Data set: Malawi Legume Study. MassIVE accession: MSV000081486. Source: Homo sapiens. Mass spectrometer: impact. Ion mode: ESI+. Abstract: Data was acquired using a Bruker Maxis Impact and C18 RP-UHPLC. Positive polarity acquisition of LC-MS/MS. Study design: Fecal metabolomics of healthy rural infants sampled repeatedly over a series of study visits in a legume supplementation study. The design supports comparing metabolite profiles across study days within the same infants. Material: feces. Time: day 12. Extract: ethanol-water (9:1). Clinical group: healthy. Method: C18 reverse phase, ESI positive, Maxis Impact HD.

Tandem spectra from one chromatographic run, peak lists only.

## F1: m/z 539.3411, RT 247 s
[484.3014, 999]  [337.2531, 529]  [502.3145, 375]
[503.3305, 375]  [520.3239, 324]  [177.1108, 274]
[89.0589, 255]  [485.3016, 234]  [338.2544, 231]
[254.1434, 226]  [80.0532, 202]  [148.0618, 194]
[355.2645, 183]  [102.0672, 181]  [107.0722, 167]
[521.3237, 154]  [319.2333, 138]  [166.0850, 135]
[188.1049, 135]  [213.1646, 135]  [539.3334, 128]
[275.9609, 122]  [227.1425, 117]  [228.9143, 117]
[211.1581, 114]  [209.1275, 112]  [371.2325, 109]
[485.2568, 109]

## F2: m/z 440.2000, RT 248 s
[177.0545, 999]  [178.0573, 152]  [145.0291, 122]
[325.1020, 103]  [396.1832, 97]  [172.1014, 93]
[284.1014, 80]  [129.0482, 76]  [149.0613, 74]
[198.1401, 70]  [117.0757, 68]  [307.1047, 66]
[115.0598, 65]  [325.0692, 63]  [163.0257, 61]
[243.1371, 59]  [425.3330, 57]  [222.0691, 55]
[249.0991, 53]  [134.0106, 51]  [180.0890, 51]
[289.1285, 51]  [315.0789, 51]  [210.0321, 47]
[302.9731, 47]  [436.2592, 47]  [159.0115, 46]
[235.0490, 46]

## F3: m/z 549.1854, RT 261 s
[133.0850, 999]  [89.0585, 945]  [177.1108, 654]
[102.0669, 370]  [80.0527, 336]  [124.0806, 316]
[146.0952, 312]  [221.1347, 274]  [155.1002, 253]
[144.0746, 156]  [413.2367, 141]  [87.0417, 128]
[134.0882, 127]  [243.1562, 126]  [90.0632, 123]
[166.0855, 123]  [117.0892, 121]  [210.1162, 121]
[265.1628, 119]  [199.1259, 107]  [529.2011, 102]
[111.0728, 94]  [212.1385, 92]  [131.0684, 80]
[235.7912, 79]  [219.1286, 78]  [395.2230, 74]
[178.1133, 72]

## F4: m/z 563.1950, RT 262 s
[133.0853, 999]  [89.0578, 653]  [124.0800, 559]
[177.1105, 412]  [146.0939, 339]  [102.0650, 317]
[87.0417, 256]  [221.1374, 255]  [144.0751, 168]
[175.0931, 165]  [190.1158, 158]  [166.0877, 154]
[199.1246, 146]  [80.0534, 138]  [168.1042, 130]
[155.0964, 116]  [117.0902, 111]  [265.1378, 108]
[111.0713, 104]  [115.0756, 80]  [265.1650, 77]
[210.1200, 71]  [232.1314, 70]  [235.7930, 69]
[188.1079, 61]  [178.1179, 58]  [164.0899, 57]
[403.2066, 56]

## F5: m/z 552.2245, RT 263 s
[529.2065, 999]  [89.0575, 972]  [133.0846, 851]
[413.2342, 599]  [177.1107, 571]  [80.0539, 556]
[493.1898, 533]  [221.1417, 441]  [124.0803, 413]
[155.0975, 336]  [511.1960, 336]  [395.2240, 238]
[102.0679, 230]  [208.1189, 190]  [415.2556, 188]
[530.2112, 163]  [552.2271, 163]  [168.1044, 150]
[164.0999, 145]  [431.2486, 143]  [450.2387, 130]
[131.0677, 128]  [175.0900, 128]  [133.0609, 125]
[512.2061, 125]  [275.1228, 123]  [319.2469, 123]
[513.1943, 123]

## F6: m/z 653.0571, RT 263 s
[89.0578, 999]  [133.0851, 848]  [177.1107, 678]
[124.0802, 502]  [146.0927, 328]  [221.1378, 275]
[102.0672, 269]  [199.1236, 192]  [168.1054, 185]
[166.0906, 158]  [80.0519, 157]  [188.1001, 147]
[144.0760, 127]  [265.1644, 112]  [232.1268, 110]
[337.1022, 102]  [131.0693, 99]  [190.1187, 95]
[265.1402, 93]  [263.1431, 89]  [87.0411, 88]
[155.0997, 85]  [525.2651, 73]  [165.0865, 72]
[340.9594, 71]  [397.2418, 71]  [134.0875, 69]
[358.7062, 69]

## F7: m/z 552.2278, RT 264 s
[529.2051, 999]  [413.2337, 400]  [133.0842, 394]
[530.2165, 329]  [511.1974, 321]  [177.1138, 284]
[124.0778, 200]  [493.1872, 190]  [146.0946, 163]
[210.1183, 163]  [395.2287, 146]  [221.1089, 144]
[144.0757, 138]  [102.0643, 119]  [432.2474, 104]
[87.0432, 96]  [89.0563, 94]  [263.1372, 94]
[457.3438, 88]  [232.1331, 85]  [278.1599, 85]
[221.1324, 83]  [323.9191, 83]  [347.9349, 83]
[542.0567, 83]  [462.0366, 81]  [136.9185, 77]
[299.1697, 77]

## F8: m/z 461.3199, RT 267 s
[461.3184, 999]  [435.4839, 91]  [407.0045, 73]
[330.3516, 65]  [359.2379, 60]  [431.2937, 58]
[268.1184, 56]  [270.1038, 54]  [164.0711, 52]
[327.4023, 52]  [423.2629, 50]  [201.9607, 48]
[218.0385, 48]  [459.3346, 48]  [133.0997, 43]
[271.0881, 43]  [425.2670, 43]  [458.0177, 43]
[133.9595, 41]  [161.1309, 41]  [175.1488, 41]
[199.1459, 41]  [237.0166, 41]  [411.1709, 41]
[459.2274, 41]  [145.0280, 39]  [153.0338, 39]
[173.1304, 39]

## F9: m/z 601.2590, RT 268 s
[299.1389, 999]  [300.1403, 190]  [303.1364, 158]
[133.0851, 100]  [124.0822, 96]  [239.1158, 88]
[254.1352, 81]  [301.1371, 81]  [285.1267, 79]
[87.0432, 76]  [222.8456, 73]  [178.1225, 72]
[557.9931, 70]  [601.2563, 70]  [177.1078, 64]
[226.1121, 61]  [345.2794, 61]  [196.0846, 57]
[279.8165, 55]  [298.8691, 55]  [507.6768, 55]
[557.2644, 55]  [271.1375, 54]  [370.9906, 54]
[225.1309, 52]  [257.1192, 51]  [384.3394, 51]
[147.0432, 49]

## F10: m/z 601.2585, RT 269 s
[299.1386, 999]  [300.1425, 332]  [89.0583, 305]
[155.0992, 297]  [303.1314, 195]  [177.1098, 157]
[445.2226, 142]  [369.3206, 130]  [302.1541, 112]
[241.1361, 100]  [133.0925, 97]  [226.1121, 97]
[598.7750, 95]  [221.1447, 92]  [378.9739, 92]
[299.3577, 90]  [168.1077, 85]  [387.1484, 82]
[141.0148, 75]  [352.0516, 75]  [435.2001, 75]
[206.7824, 72]  [243.1489, 72]  [255.1309, 72]
[291.2141, 72]  [337.1799, 72]  [124.0818, 70]
[391.1762, 70]

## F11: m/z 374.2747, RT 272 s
[355.2612, 999]  [356.2639, 287]  [374.2732, 109]
[239.1789, 105]  [245.1525, 91]  [145.0999, 68]
[213.1632, 66]  [337.2516, 65]  [199.1468, 64]
[227.1787, 58]  [159.1162, 54]  [254.2018, 54]
[147.1156, 43]  [185.1314, 40]  [357.2671, 39]
[273.1844, 39]  [171.1160, 38]  [133.0996, 35]
[131.0851, 34]  [247.1692, 32]

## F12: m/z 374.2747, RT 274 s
[355.2612, 999]  [356.2644, 298]  [374.2743, 95]
[239.1781, 95]  [245.1521, 76]  [159.1156, 62]
[213.1628, 59]  [337.2507, 58]  [254.2017, 57]
[199.1471, 52]  [145.0998, 50]  [227.1786, 42]
[357.2677, 37]  [185.1315, 35]  [273.1826, 34]
[319.2397, 31]  [119.0843, 30]
